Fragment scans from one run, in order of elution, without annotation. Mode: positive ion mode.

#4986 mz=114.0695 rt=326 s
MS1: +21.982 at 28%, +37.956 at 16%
strong (>30%): 44.0505
medium (5-30%): 43.0305 68.0509 114.0706
weak (<5%): 41.0424 41.9714 44.9477 45.9110 49.9817 50.9140 51.0816 54.0287 54.9854 56.0408 59.9086 60.0392 62.0009 63.0957 64.9443 65.8843 69.0715 102.8784

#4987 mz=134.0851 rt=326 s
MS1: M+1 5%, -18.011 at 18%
strong (>30%): 44.0505
medium (5-30%): 43.0305 45.0533 92.0643
weak (<5%): 42.0351 43.9210 46.0587 64.9262 88.0647 89.0619 91.0598 91.9093 116.0802

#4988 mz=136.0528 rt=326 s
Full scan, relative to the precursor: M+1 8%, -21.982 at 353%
strong (>30%): 43.0683 44.0552 45.0542 46.9741 48.0610 52.0595 54.0029 55.0489 65.0191 65.9482 67.0288 68.9816 72.0092 72.9340 77.0064 78.0471 80.9250 81.0515 92.0198 109.0155 119.0439 122.1521

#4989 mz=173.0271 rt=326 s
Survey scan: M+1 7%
strong (>30%): 40.9632 70.0678 80.9769 98.9902 136.0670
medium (5-30%): 40.0064 62.9830 84.0456 86.0662 96.9855 109.0977 111.0454 112.9327 113.0597 113.9686 116.0999 116.9692 144.8756 145.0533 148.9672 154.9263 159.8238

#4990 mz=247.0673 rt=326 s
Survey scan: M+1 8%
strong (>30%): 98.9874
weak (<5%): 80.9756

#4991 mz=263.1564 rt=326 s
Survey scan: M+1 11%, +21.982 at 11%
strong (>30%): 90.0581 132.0819
weak (<5%): 44.0505

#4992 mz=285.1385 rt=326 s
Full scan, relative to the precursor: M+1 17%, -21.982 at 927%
strong (>30%): 132.0819 136.0506
medium (5-30%): 90.0581 154.0633
weak (<5%): 136.9356

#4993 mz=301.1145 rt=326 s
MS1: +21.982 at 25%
strong (>30%): 152.0222 170.0362
medium (5-30%): 63.0220 74.8913 110.0760 114.0691 126.0361 131.0872 132.0803 136.0506 139.0454 142.0159 142.9637 154.0581 165.1315 185.9335 194.0457 198.0263 242.0736 262.3029 265.0917 283.1075

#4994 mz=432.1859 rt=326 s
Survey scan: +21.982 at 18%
strong (>30%): 170.0381
medium (5-30%): 152.0257 265.0803 283.0956
weak (<5%): 239.1003

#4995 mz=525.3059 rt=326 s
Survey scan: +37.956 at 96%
strong (>30%): 132.0803
medium (5-30%): 263.1549
weak (<5%): 170.0399

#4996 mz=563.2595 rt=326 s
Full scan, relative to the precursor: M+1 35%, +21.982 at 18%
strong (>30%): 170.0362
medium (5-30%): 132.0819 263.1572 265.0803 283.0909 301.1055 378.1432 396.1603 414.1675
weak (<5%): 432.1833

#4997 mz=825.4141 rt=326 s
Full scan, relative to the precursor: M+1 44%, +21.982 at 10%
strong (>30%): 301.1128 432.1892
medium (5-30%): 170.0399 563.2550
weak (<5%): 283.0909 378.1487 694.3489

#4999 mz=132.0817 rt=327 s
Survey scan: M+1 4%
strong (>30%): 43.0314 44.0524
medium (5-30%): 90.0581

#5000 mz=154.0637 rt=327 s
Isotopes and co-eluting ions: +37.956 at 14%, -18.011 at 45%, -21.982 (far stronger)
strong (>30%): 44.0515 90.0567
medium (5-30%): 43.0314 58.0554 69.0481 72.0581 87.0574 114.0721
weak (<5%): 59.0145 68.0521 73.0637 112.0652 132.0803 136.0506

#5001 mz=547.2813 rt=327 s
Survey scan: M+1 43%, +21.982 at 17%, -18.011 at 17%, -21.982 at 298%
strong (>30%): 154.0633 285.1305
medium (5-30%): 132.0819 136.0523 170.0344 223.1238 267.1137 306.0345 324.0400 380.1765 398.1909 416.0888
weak (<5%): 249.1035 249.9937 362.1831 416.2092

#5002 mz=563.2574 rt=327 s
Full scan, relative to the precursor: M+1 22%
strong (>30%): 170.0362 301.1079
medium (5-30%): 283.0909 378.1459 396.1491 414.1675 432.1804
weak (<5%): 154.0616 265.0826

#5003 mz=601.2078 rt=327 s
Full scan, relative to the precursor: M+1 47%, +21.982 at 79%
strong (>30%): 339.0602 470.1363
medium (5-30%): 62.0275 132.0819 170.0344 207.9935 283.0980 301.1079 378.1405 396.1351 414.1618 452.1353 472.2198 472.7086
weak (<5%): 155.0680 167.8788 175.0853 189.2094 191.1086 193.1540 201.9834 210.2126

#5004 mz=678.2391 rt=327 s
strong (>30%): 285.1447
medium (5-30%): 154.0616 170.0381 398.0787 416.0946 416.2121 529.1530 547.1749
weak (<5%): 132.0819 136.0506 263.1640 284.2697 301.1128 306.0345 308.3376 324.0400 419.0957 437.1086 470.1942 511.1531 537.0314 547.2965

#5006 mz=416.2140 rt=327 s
strong (>30%): 136.0523 154.0651
weak (<5%): 170.0381 223.1217 249.9959 267.1138 306.0222

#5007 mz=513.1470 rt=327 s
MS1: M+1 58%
strong (>30%): 132.0787
medium (5-30%): 90.0594

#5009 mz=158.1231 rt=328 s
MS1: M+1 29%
strong (>30%): 84.0830 158.1227
medium (5-30%): 58.0672 70.0667 72.0808 73.0301 74.0618 85.0912 86.0989 98.0987 116.0726
weak (<5%): 42.0351 44.0496 56.9662 71.0512 82.9989

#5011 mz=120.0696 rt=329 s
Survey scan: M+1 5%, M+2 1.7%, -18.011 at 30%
strong (>30%): 56.0512
medium (5-30%): 57.0351 74.0616
weak (<5%): 46.0300

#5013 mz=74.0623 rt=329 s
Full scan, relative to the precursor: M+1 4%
strong (>30%): 56.0512 57.0340
medium (5-30%): 41.0288 42.0122 42.3975 43.0221 44.0551 45.0352 46.0682 53.0149 53.9976 59.0425
weak (<5%): 45.9290 47.5992 49.0323 51.0624 51.9996 57.5297 57.6993 58.0649 61.0319 63.4365

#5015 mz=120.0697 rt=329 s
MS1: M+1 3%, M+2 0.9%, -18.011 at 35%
strong (>30%): 56.0512
medium (5-30%): 57.0351 74.0616
weak (<5%): 46.0300

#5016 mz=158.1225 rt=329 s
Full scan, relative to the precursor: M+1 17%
strong (>30%): 56.0512
medium (5-30%): 57.0340 58.0671 74.0616
weak (<5%): 84.0828

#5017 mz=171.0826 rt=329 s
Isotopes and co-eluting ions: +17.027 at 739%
strong (>30%): 84.0480
medium (5-30%): 41.0414 42.0332 46.0710 55.0551 56.0502 72.0448 82.0310 83.0614 92.0520 93.0633 96.0671 96.9894 98.0845 98.9242 112.1021 124.0886 125.0910 135.8979 140.0512 144.1775 158.1188

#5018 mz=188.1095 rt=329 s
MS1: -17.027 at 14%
strong (>30%): 84.0467
medium (5-30%): 130.0544
weak (<5%): 42.0350 56.0502 85.0288

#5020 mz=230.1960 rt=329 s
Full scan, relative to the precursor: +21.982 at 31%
strong (>30%): 70.0653 84.0815 100.0779
medium (5-30%): 71.0688 72.0448 85.0495 113.9878 114.0914 126.0958 132.0655 196.0629
weak (<5%): 40.9919 43.0175 54.0420 58.0671 60.0499 65.9720 67.9685 69.0515 72.9591 83.0627 86.0595

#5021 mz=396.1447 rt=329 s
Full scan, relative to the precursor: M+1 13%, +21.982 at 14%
strong (>30%): 189.0234
medium (5-30%): 113.9893 207.0374 233.0559

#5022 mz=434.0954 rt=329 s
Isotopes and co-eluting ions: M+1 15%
strong (>30%): 189.0273 226.9793 270.9997 315.0358
medium (5-30%): 113.9923 117.1392 169.9552 207.0374 233.0559 247.1570 302.0053 346.0328 390.0655 434.1010
weak (<5%): 66.9182 102.1084 115.9013 120.0593 125.0313 142.0491 184.0846 185.0430

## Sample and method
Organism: Homo sapiens
MS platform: ABI Sciex 6600 TripleTOF
Material: breast cancer cells
Genotype: wild type
Strain: MCF-7
This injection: chromatography: Reversed phase; ACQUITY UPLC BEH Amide (100 x 2.1mm,1.7um)
Project: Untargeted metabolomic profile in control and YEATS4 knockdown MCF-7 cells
